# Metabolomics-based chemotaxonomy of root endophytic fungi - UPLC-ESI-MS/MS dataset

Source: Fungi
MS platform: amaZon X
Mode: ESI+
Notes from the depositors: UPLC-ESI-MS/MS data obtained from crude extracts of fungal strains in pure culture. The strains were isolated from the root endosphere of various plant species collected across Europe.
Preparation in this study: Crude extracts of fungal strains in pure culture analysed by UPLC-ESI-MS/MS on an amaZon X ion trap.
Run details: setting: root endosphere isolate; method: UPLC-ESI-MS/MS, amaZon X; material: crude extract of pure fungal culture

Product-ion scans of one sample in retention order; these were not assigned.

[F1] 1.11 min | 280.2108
{120.0570, 2}|{148.0635, 4}|{153.0574, 13}|{180.0089, 100}|{181.0000, 5}|{182.0746, 10}|{248.1168, 3}|{249.0284, 2}|{252.1529, 4}

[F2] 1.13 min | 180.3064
{120.0704, 4}|{123.0788, 8}|{133.0794, 25}|{138.8970, 10}|{139.1206, 15}|{147.9844, 43}|{148.9903, 15}|{152.9842, 100}|{158.9282, 15}|{159.9534, 40}|{162.9578, 5}

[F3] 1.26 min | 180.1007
{107.9599, 36}|{120.0561, 80}|{121.0529, 25}|{122.8750, 20}|{137.0528, 17}|{147.8957, 6}|{153.0249, 100}|{158.9911, 9}|{159.8881, 27}|{161.9895, 33}|{165.0335, 18}

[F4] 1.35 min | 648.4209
{283.9401, 2}|{307.9425, 3}|{310.9270, 5}|{311.9448, 2}|{312.9559, 2}|{319.9809, 3}|{320.9630, 3}|{321.9332, 4}|{332.9863, 3}|{333.9484, 8}|{334.9525, 20}|{356.9452, 3}|{360.9708, 3}|{361.9362, 8}|{362.9235, 5}|{364.9751, 16}|{373.9082, 3}|{391.9581, 100}|{392.9255, 31}|{394.0023, 3}|{459.1055, 2}|{460.9833, 2}|{488.1078, 2}|{489.0376, 5}|{519.6556, 3}|{519.9033, 4}|{521.0090, 3}|{617.1735, 2}

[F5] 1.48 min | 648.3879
{213.8611, 3}|{281.8509, 2}|{310.9038, 3}|{311.9467, 6}|{319.9691, 5}|{321.8899, 4}|{330.9236, 4}|{331.9300, 2}|{332.9498, 5}|{333.9668, 9}|{334.9659, 20}|{352.0038, 5}|{360.9565, 4}|{361.8998, 6}|{362.9572, 8}|{364.9590, 10}|{365.9379, 4}|{372.9577, 2}|{391.9427, 100}|{392.9401, 28}|{417.0610, 2}|{441.1149, 3}|{457.0758, 3}|{461.0505, 4}|{518.9196, 3}|{519.9558, 5}|{521.0101, 6}|{617.2448, 4}

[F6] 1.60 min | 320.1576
{161.9482, 14}|{189.9881, 14}|{237.0776, 3}|{244.1349, 2}|{272.1011, 9}|{273.1268, 3}|{288.0845, 3}|{289.0811, 3}|{290.0728, 100}|{291.1309, 5}|{300.2319, 6}|{301.1122, 10}|{302.0240, 3}

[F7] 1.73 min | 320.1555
{150.1731, 2}|{159.0532, 2}|{161.9295, 21}|{177.8655, 2}|{190.0246, 8}|{237.9710, 2}|{255.0465, 3}|{259.0040, 4}|{268.9395, 4}|{272.0578, 12}|{283.1440, 3}|{287.9923, 3}|{290.0850, 100}|{291.1088, 10}|{297.7651, 2}|{299.9609, 3}|{300.3210, 3}|{301.0774, 15}|{301.9200, 3}|{302.1707, 2}|{304.1167, 4}|{316.9548, 3}

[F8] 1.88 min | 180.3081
{109.1150, 19}|{111.1461, 12}|{119.9971, 33}|{123.0445, 19}|{133.0169, 15}|{138.1107, 12}|{148.0195, 32}|{150.1424, 17}|{152.9935, 100}|{155.0216, 24}|{158.9203, 30}|{160.0106, 29}|{164.8963, 10}|{165.9970, 15}|{166.1518, 11}

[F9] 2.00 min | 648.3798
{211.8929, 3}|{310.9798, 3}|{311.9602, 3}|{319.9619, 4}|{321.9486, 4}|{330.9230, 3}|{331.9065, 2}|{332.9670, 3}|{333.9631, 9}|{334.9636, 20}|{335.8956, 5}|{360.9982, 4}|{361.9632, 11}|{362.9216, 10}|{364.9596, 18}|{365.2950, 3}|{389.8936, 5}|{391.0454, 3}|{391.9484, 100}|{392.9180, 28}|{393.8586, 3}|{440.9754, 4}|{457.0984, 3}|{489.0566, 5}|{518.9655, 3}|{519.9017, 6}|{520.0823, 5}|{617.1438, 3}

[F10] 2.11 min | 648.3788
{211.9525, 3}|{310.9213, 4}|{311.9381, 6}|{319.8899, 3}|{321.8757, 4}|{322.9440, 4}|{332.9585, 7}|{333.9573, 10}|{334.9215, 22}|{335.8901, 3}|{347.9564, 3}|{360.9240, 4}|{361.9870, 12}|{362.9087, 4}|{363.9793, 4}|{364.9124, 18}|{389.8662, 3}|{391.9153, 100}|{392.9100, 30}|{411.1678, 3}|{441.1453, 4}|{458.4787, 3}|{461.0497, 4}|{489.1032, 4}|{503.0381, 3}|{519.8981, 4}|{521.0996, 4}|{617.0607, 4}

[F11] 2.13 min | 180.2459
{119.9889, 68}|{137.1479, 25}|{138.0529, 15}|{148.0566, 98}|{149.9905, 25}|{153.0215, 77}|{158.9904, 16}|{159.8877, 100}|{165.9646, 39}

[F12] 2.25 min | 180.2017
{120.0586, 29}|{123.0207, 6}|{139.0530, 10}|{148.1036, 29}|{150.0146, 18}|{151.9593, 16}|{152.9816, 100}|{155.9953, 11}|{158.9536, 48}|{159.9442, 12}|{166.0218, 20}

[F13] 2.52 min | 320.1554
{160.0078, 3}|{161.9914, 18}|{189.1159, 2}|{190.0098, 5}|{191.9380, 3}|{225.8342, 3}|{268.8620, 2}|{272.0809, 5}|{283.2610, 3}|{287.0223, 2}|{288.0196, 5}|{290.0757, 100}|{291.0370, 15}|{296.8343, 2}|{297.8169, 2}|{301.1272, 9}|{302.0800, 3}|{303.1023, 4}|{311.9604, 2}|{317.9085, 3}

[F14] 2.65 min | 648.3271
{280.8795, 4}|{283.8582, 5}|{307.9292, 5}|{310.9124, 4}|{312.0160, 4}|{312.8686, 4}|{321.9327, 4}|{330.8385, 4}|{331.9090, 4}|{332.9713, 6}|{333.9547, 9}|{334.9530, 19}|{335.9713, 6}|{360.9253, 5}|{361.9353, 12}|{362.9473, 12}|{364.9582, 23}|{390.0122, 4}|{391.9401, 100}|{392.9189, 26}|{393.9484, 6}|{415.0322, 5}|{442.0655, 4}|{471.0675, 5}|{489.0352, 5}|{519.8531, 5}|{521.0994, 4}|{607.6838, 3}

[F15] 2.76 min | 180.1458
{120.0368, 21}|{136.8658, 18}|{147.9639, 15}|{150.0370, 36}|{151.9942, 15}|{153.0167, 87}|{158.9812, 8}|{159.9293, 100}|{161.1464, 29}|{167.8289, 5}|{171.1782, 5}|{177.8344, 20}

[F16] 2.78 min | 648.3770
{293.9111, 3}|{310.9439, 4}|{311.8515, 4}|{321.0117, 3}|{321.8992, 4}|{331.9339, 3}|{332.9351, 7}|{333.9642, 6}|{334.9341, 23}|{335.9810, 5}|{336.9665, 3}|{351.9775, 2}|{360.8736, 3}|{361.9698, 7}|{362.9893, 3}|{364.9792, 17}|{365.9526, 4}|{389.9572, 3}|{391.0186, 3}|{391.9189, 100}|{392.9352, 22}|{394.0101, 3}|{452.2650, 3}|{520.1045, 3}|{521.0525, 4}|{600.9952, 3}|{617.1797, 3}|{629.9705, 2}

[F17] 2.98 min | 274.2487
{242.0318, 100}|{243.0512, 10}|{256.0468, 10}

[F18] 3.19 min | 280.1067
{120.1036, 4}|{148.0323, 4}|{149.0056, 2}|{150.0130, 2}|{153.0321, 12}|{180.0435, 100}|{182.0268, 10}|{230.0840, 4}|{231.0372, 2}|{248.0096, 3}|{249.0462, 3}|{252.0948, 4}|{262.0811, 5}

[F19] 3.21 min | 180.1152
{118.9903, 32}|{119.9563, 100}|{133.0504, 18}|{138.0216, 17}|{140.1157, 17}|{149.9909, 17}|{152.9389, 57}|{153.9592, 37}|{158.8027, 29}|{159.9248, 100}|{161.1318, 48}|{165.9594, 31}|{177.1783, 53}

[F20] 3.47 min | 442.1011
{258.2345, 12}|{282.1811, 10}|{310.1175, 12}|{315.0553, 12}|{319.0703, 30}|{321.0723, 35}|{370.0951, 11}|{380.9847, 16}|{382.7161, 26}|{383.0762, 63}|{396.1324, 16}|{396.9694, 10}|{399.0305, 11}|{399.9074, 10}|{404.1018, 11}|{405.9979, 20}|{411.8553, 10}|{412.9757, 43}|{413.9932, 30}|{414.9260, 15}|{416.0387, 11}|{417.9149, 12}|{418.7942, 13}|{422.1079, 16}|{423.1468, 13}|{423.9584, 100}|{424.9069, 22}|{425.1470, 14}

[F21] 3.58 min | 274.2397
{177.0371, 3}|{200.9825, 3}|{213.1202, 2}|{214.9763, 2}|{227.1581, 2}|{229.1331, 3}|{242.0179, 100}|{243.0588, 13}|{245.0185, 9}|{249.8853, 3}|{253.9288, 2}|{255.1250, 7}|{256.0181, 15}|{257.1201, 4}

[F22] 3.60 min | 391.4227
{148.9914, 18}|{152.9331, 3}|{166.9605, 5}|{199.1006, 15}|{227.0959, 26}|{228.0596, 4}|{245.1054, 21}|{246.1047, 4}|{247.0394, 3}|{263.1405, 3}|{267.1999, 4}|{268.0265, 6}|{268.2087, 3}|{279.0872, 5}|{302.1078, 6}|{317.1116, 6}|{329.2336, 5}|{345.0799, 10}|{358.1245, 6}|{360.0992, 4}|{363.1557, 73}|{364.0336, 4}|{364.2395, 7}|{370.0656, 5}|{372.1828, 11}|{373.1803, 100}|{374.1299, 21}|{389.3925, 5}

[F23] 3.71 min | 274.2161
{123.9495, 2}|{144.0112, 4}|{162.9798, 3}|{171.0343, 5}|{189.1823, 6}|{192.9906, 2}|{197.9748, 3}|{204.9748, 7}|{213.1822, 3}|{215.0407, 6}|{228.0815, 9}|{228.9364, 3}|{230.0718, 2}|{231.0423, 7}|{237.8159, 3}|{241.0801, 4}|{241.9880, 100}|{243.0307, 10}|{245.0400, 8}|{245.1925, 3}|{245.9804, 4}|{247.1126, 4}|{249.0217, 3}|{250.0264, 3}|{253.9856, 8}|{255.0779, 23}|{256.0458, 18}|{256.9848, 8}

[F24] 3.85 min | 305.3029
{119.0750, 18}|{204.9444, 14}|{206.9805, 8}|{213.0979, 3}|{214.0343, 2}|{215.0807, 2}|{220.9974, 6}|{222.9532, 14}|{231.0417, 2}|{235.0883, 6}|{241.0308, 20}|{242.0515, 6}|{243.1181, 3}|{245.0224, 2}|{259.0712, 29}|{260.0530, 3}|{263.0812, 3}|{269.0266, 50}|{270.0278, 10}|{276.9962, 4}|{278.0573, 2}|{287.0129, 100}|{288.0395, 20}

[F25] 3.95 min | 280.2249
{120.1297, 2}|{123.1154, 2}|{148.0193, 3}|{149.9958, 2}|{153.0410, 13}|{154.0060, 2}|{154.9466, 2}|{180.0261, 100}|{182.0434, 11}|{230.0790, 6}|{231.1133, 2}|{238.1610, 2}|{247.7780, 2}|{248.0568, 3}|{249.1293, 3}|{252.1023, 3}|{259.9630, 2}|{261.0367, 6}|{262.0917, 3}

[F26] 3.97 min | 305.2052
{119.0630, 7}|{171.1024, 8}|{204.9910, 10}|{206.9592, 6}|{213.0893, 11}|{220.0528, 7}|{222.9279, 13}|{230.9323, 8}|{234.9600, 8}|{241.0387, 26}|{242.9877, 7}|{245.0272, 6}|{246.1468, 7}|{246.9903, 8}|{257.0133, 21}|{259.0054, 27}|{267.0992, 10}|{269.0461, 43}|{271.1268, 11}|{273.1700, 7}|{273.9800, 10}|{275.9922, 9}|{276.9838, 8}|{285.0540, 43}|{286.0505, 36}|{287.0662, 100}|{287.9325, 13}|{289.1394, 26}

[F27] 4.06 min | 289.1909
{150.9473, 3}|{179.0443, 3}|{181.0420, 5}|{186.9674, 3}|{189.1060, 5}|{193.0496, 4}|{197.0919, 3}|{201.0213, 3}|{201.9592, 2}|{204.9971, 21}|{215.0774, 16}|{216.9879, 7}|{225.0742, 13}|{229.0217, 19}|{230.0920, 5}|{230.9940, 8}|{233.0085, 19}|{243.0677, 46}|{244.0477, 4}|{246.9895, 61}|{247.9467, 7}|{253.0515, 24}|{254.1289, 2}|{261.0854, 4}|{268.9871, 7}|{270.2103, 3}|{271.0223, 100}|{272.0475, 18}

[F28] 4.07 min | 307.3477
{111.0993, 3}|{193.0304, 3}|{232.9828, 7}|{243.0691, 5}|{247.0274, 15}|{248.0362, 4}|{271.0071, 8}|{289.0617, 100}|{290.0461, 21}

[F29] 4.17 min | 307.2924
{111.1185, 4}|{139.0297, 2}|{193.0227, 2}|{195.0403, 4}|{204.9903, 3}|{233.0098, 3}|{243.0396, 4}|{246.9644, 14}|{247.9805, 3}|{271.0205, 12}|{289.0433, 100}|{290.0353, 15}

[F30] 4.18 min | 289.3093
{177.0078, 4}|{179.0261, 2}|{198.9407, 2}|{200.9997, 5}|{204.9860, 30}|{206.0101, 4}|{213.9620, 2}|{215.0730, 10}|{216.9985, 3}|{225.0622, 5}|{228.9984, 21}|{230.9831, 10}|{233.0063, 27}|{243.0625, 36}|{244.0806, 7}|{245.0981, 3}|{247.0277, 42}|{248.0205, 5}|{253.0418, 10}|{261.0205, 8}|{271.0393, 100}|{272.0201, 10}

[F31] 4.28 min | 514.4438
{289.0368, 21}|{290.0721, 4}|{307.0529, 30}|{325.0745, 4}|{343.0818, 6}|{351.7236, 3}|{352.0515, 8}|{353.0201, 5}|{354.0056, 4}|{360.9957, 4}|{379.0227, 3}|{409.2147, 4}|{412.0220, 3}|{436.9772, 3}|{451.0074, 15}|{452.0492, 3}|{453.0598, 5}|{454.0297, 18}|{454.9943, 100}|{455.9755, 21}|{457.1042, 3}|{477.0146, 5}|{478.9958, 4}|{495.0715, 23}|{495.9659, 3}|{497.0135, 10}|{498.9908, 3}|{504.5294, 3}

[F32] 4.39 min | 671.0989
{347.0615, 100}|{348.0998, 17}|{373.1409, 9}|{420.0839, 16}|{422.0168, 7}|{496.9493, 7}|{543.0680, 6}|{552.9375, 7}|{553.9645, 49}|{554.9406, 21}|{555.9840, 14}|{606.9833, 8}|{609.0781, 8}|{610.0137, 6}|{612.0424, 6}|{613.0052, 13}|{625.7422, 5}|{633.0754, 12}|{634.1294, 12}|{635.0076, 17}|{636.0611, 23}|{637.2194, 17}|{638.2112, 5}|{651.0229, 19}|{652.0435, 36}|{653.0198, 24}|{654.0698, 60}|{654.3350, 12}

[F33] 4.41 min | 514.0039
{229.0987, 48}|{307.0068, 10}|{333.1248, 11}|{334.1210, 100}|{335.1241, 33}|{336.1486, 29}|{353.0770, 11}|{365.0945, 31}|{386.9849, 12}|{450.0812, 9}|{451.9839, 12}|{453.9518, 36}|{454.9949, 9}|{457.0903, 8}|{458.0459, 12}|{469.1054, 9}|{470.0728, 12}|{476.0548, 11}|{477.0075, 10}|{478.0605, 16}|{480.0474, 10}|{493.9957, 34}|{495.1039, 58}|{496.0461, 29}|{496.2409, 10}|{497.1192, 28}|{497.9488, 14}|{503.0969, 9}

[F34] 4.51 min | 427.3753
{123.0660, 5}|{130.9591, 2}|{169.0324, 3}|{193.0051, 7}|{194.9980, 6}|{197.0166, 3}|{213.0565, 2}|{231.1097, 3}|{259.0286, 80}|{260.0012, 6}|{261.0144, 12}|{273.0960, 11}|{274.1223, 3}|{276.9680, 3}|{278.9817, 12}|{291.0589, 100}|{292.0658, 15}|{367.1595, 3}|{372.9696, 5}|{381.0580, 7}|{382.0176, 2}|{385.9528, 3}|{391.0052, 4}|{394.1393, 3}|{408.0311, 5}|{409.0125, 40}|{410.0138, 10}|{411.0331, 3}

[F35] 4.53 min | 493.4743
{153.0465, 5}|{229.1971, 5}|{231.0441, 15}|{249.0206, 10}|{259.0353, 14}|{270.9167, 4}|{275.1021, 5}|{329.9973, 5}|{335.0563, 6}|{344.0121, 11}|{344.2132, 4}|{348.0706, 6}|{355.0291, 4}|{358.0894, 100}|{359.1528, 20}|{361.0842, 6}|{376.0533, 11}|{404.0991, 23}|{446.1316, 7}|{447.9628, 4}|{457.1784, 8}|{458.2282, 4}|{472.1094, 7}|{474.1164, 15}|{475.1252, 96}|{476.1613, 28}|{477.0223, 8}|{484.8814, 4}

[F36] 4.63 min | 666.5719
{341.9550, 5}|{342.9685, 7}|{361.0050, 9}|{361.9795, 6}|{511.0330, 6}|{529.0085, 7}|{534.0145, 19}|{546.9923, 10}|{548.0203, 25}|{549.0598, 8}|{552.0745, 5}|{586.0395, 9}|{587.0596, 6}|{588.0931, 4}|{602.1166, 5}|{605.0616, 5}|{606.0594, 5}|{611.9833, 8}|{613.0717, 13}|{614.0098, 5}|{620.0584, 4}|{630.0584, 100}|{631.0256, 51}|{632.0600, 10}|{647.0340, 5}|{648.0475, 69}|{649.0144, 65}|{650.0854, 16}

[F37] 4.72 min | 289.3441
{188.9888, 3}|{191.0243, 2}|{205.0170, 100}|{206.0355, 6}|{215.0095, 5}|{216.9919, 3}|{224.9951, 3}|{228.9806, 9}|{230.9977, 8}|{232.9959, 42}|{234.0372, 4}|{243.0585, 15}|{247.0082, 20}|{253.0662, 3}|{271.0394, 45}|{272.0059, 4}

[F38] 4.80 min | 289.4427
{177.0190, 3}|{189.0199, 2}|{191.0341, 3}|{195.1625, 2}|{205.0187, 100}|{206.0536, 8}|{215.1368, 3}|{225.0262, 3}|{229.0018, 11}|{231.0007, 7}|{232.9835, 39}|{234.0273, 4}|{243.0685, 16}|{244.0711, 4}|{246.9971, 21}|{252.9797, 4}|{271.0589, 43}|{272.0720, 5}

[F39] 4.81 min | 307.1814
{111.1140, 9}|{139.0717, 8}|{157.0213, 5}|{204.9937, 4}|{229.0199, 2}|{232.9937, 4}|{246.9879, 9}|{259.0563, 5}|{271.0387, 10}|{272.0504, 2}|{275.0215, 3}|{287.0400, 39}|{288.0634, 9}|{289.0204, 100}|{290.0674, 11}

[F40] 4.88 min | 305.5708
{259.0659, 17}|{260.0396, 4}|{287.0178, 100}|{288.0235, 14}

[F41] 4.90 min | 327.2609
{109.1464, 6}|{128.0627, 19}|{161.1159, 3}|{164.9621, 26}|{182.9907, 4}|{187.1469, 7}|{188.9687, 3}|{203.9999, 30}|{216.9279, 5}|{220.9592, 4}|{230.9905, 7}|{240.9282, 11}|{246.8658, 9}|{264.9282, 6}|{281.0532, 5}|{282.1909, 16}|{282.9906, 100}|{284.0378, 9}|{286.9279, 5}|{289.9301, 3}|{295.9588, 3}|{307.0526, 4}|{308.0747, 23}|{308.9731, 19}|{310.1392, 13}|{313.3345, 3}|{317.0541, 16}|{318.9281, 12}

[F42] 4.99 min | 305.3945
{259.0610, 21}|{260.0706, 6}|{287.0644, 100}|{288.0609, 17}

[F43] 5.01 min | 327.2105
{157.0786, 16}|{190.9281, 28}|{243.0025, 36}|{247.0497, 100}|{250.9997, 31}|{280.0793, 25}|{281.0034, 35}|{283.0211, 85}|{284.1016, 27}|{289.0759, 75}|{294.9797, 59}|{295.9316, 28}|{296.3676, 18}|{296.9905, 37}|{299.1608, 21}|{303.0262, 27}|{304.0371, 71}|{305.0778, 34}|{307.0517, 94}|{308.1623, 38}|{310.0985, 51}|{316.0443, 29}|{317.9716, 26}|{319.0219, 18}|{325.3660, 16}

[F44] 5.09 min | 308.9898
{111.1395, 2}|{123.0744, 48}|{124.1345, 2}|{139.0257, 2}|{141.0981, 48}|{142.0575, 3}|{151.0334, 16}|{159.0941, 36}|{160.0994, 3}|{169.0060, 100}|{170.0256, 6}|{192.9821, 3}|{194.9284, 3}|{210.9857, 3}|{220.9213, 5}|{247.0504, 3}|{249.0623, 8}|{263.0643, 9}|{266.8947, 2}|{271.0146, 2}|{273.1447, 6}|{289.0750, 15}|{291.0365, 47}|{292.0480, 5}

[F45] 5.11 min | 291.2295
{123.0707, 26}|{163.0134, 4}|{166.9973, 7}|{169.1290, 3}|{181.0379, 13}|{189.0747, 9}|{190.9908, 6}|{193.0065, 58}|{194.0037, 5}|{194.9988, 22}|{199.0984, 4}|{202.9975, 5}|{205.0454, 5}|{213.0533, 7}|{215.0508, 6}|{216.9788, 12}|{220.9305, 4}|{227.0112, 14}|{229.0510, 7}|{229.9839, 3}|{231.1310, 10}|{235.0629, 5}|{245.1366, 21}|{247.0388, 5}|{255.0661, 21}|{263.1287, 7}|{273.0730, 100}|{274.0847, 20}

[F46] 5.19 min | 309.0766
{123.0917, 61}|{124.0273, 4}|{141.1135, 71}|{142.0809, 6}|{150.9975, 49}|{152.0604, 6}|{159.0802, 71}|{160.1310, 5}|{169.0044, 100}|{170.0047, 5}|{193.0529, 3}|{194.9752, 5}|{210.9998, 3}|{220.9449, 3}|{247.1189, 4}|{249.1078, 8}|{263.0869, 8}|{273.0823, 12}|{274.1472, 4}|{289.0579, 5}|{290.0636, 3}|{291.0646, 71}|{292.0922, 7}

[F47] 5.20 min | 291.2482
{123.0338, 22}|{163.0289, 6}|{167.0085, 10}|{179.0360, 6}|{181.0338, 10}|{189.0861, 7}|{193.0211, 71}|{194.9560, 35}|{203.0352, 11}|{204.9300, 8}|{209.1155, 3}|{213.1101, 13}|{215.0653, 6}|{217.0385, 9}|{219.0441, 3}|{220.9639, 6}|{227.0252, 13}|{229.0786, 3}|{231.0728, 18}|{245.0705, 20}|{246.1364, 4}|{247.0401, 7}|{249.0396, 4}|{254.9783, 22}|{259.1155, 3}|{263.1656, 3}|{273.0856, 100}|{274.1157, 14}

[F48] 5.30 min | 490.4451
{141.1082, 3}|{150.9713, 3}|{169.0898, 6}|{193.0183, 2}|{273.0421, 2}|{291.0786, 7}|{309.0749, 50}|{310.0963, 3}|{328.0486, 5}|{335.0415, 10}|{336.0366, 100}|{337.0049, 55}|{338.0184, 25}|{457.1541, 3}|{478.0916, 4}

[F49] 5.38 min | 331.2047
{190.9765, 8}|{232.9633, 100}|{233.9782, 11}|{277.1940, 3}|{285.0853, 6}|{289.0720, 9}|{294.0742, 3}|{295.1993, 3}|{306.0109, 3}|{313.0895, 31}|{314.0652, 5}

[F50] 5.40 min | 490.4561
{141.0593, 3}|{159.0862, 4}|{169.0146, 14}|{192.9666, 4}|{291.1162, 16}|{309.0391, 74}|{310.0238, 10}|{311.1087, 3}|{313.1041, 4}|{314.0823, 3}|{329.0367, 7}|{331.0944, 6}|{335.0851, 10}|{336.0211, 100}|{337.0148, 54}|{338.0120, 14}|{357.1491, 4}|{357.8797, 4}|{368.2205, 3}|{401.0589, 13}|{435.1667, 3}|{457.0974, 22}|{458.1478, 9}|{471.1736, 9}|{473.2025, 8}|{474.2660, 4}|{478.0487, 6}|{479.8700, 3}

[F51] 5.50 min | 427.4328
{139.0211, 10}|{151.1010, 9}|{166.9850, 36}|{193.0276, 11}|{194.9816, 38}|{232.9718, 9}|{255.1374, 9}|{259.0814, 20}|{260.9545, 17}|{273.1381, 16}|{278.9631, 14}|{291.0818, 28}|{313.0065, 11}|{314.0469, 36}|{345.9964, 7}|{362.9864, 12}|{379.9828, 10}|{381.0594, 14}|{385.1497, 8}|{391.0883, 15}|{400.1360, 100}|{401.2000, 20}|{408.0934, 14}|{408.7989, 9}|{409.0638, 32}|{410.1404, 15}|{411.0930, 7}|{412.0858, 8}
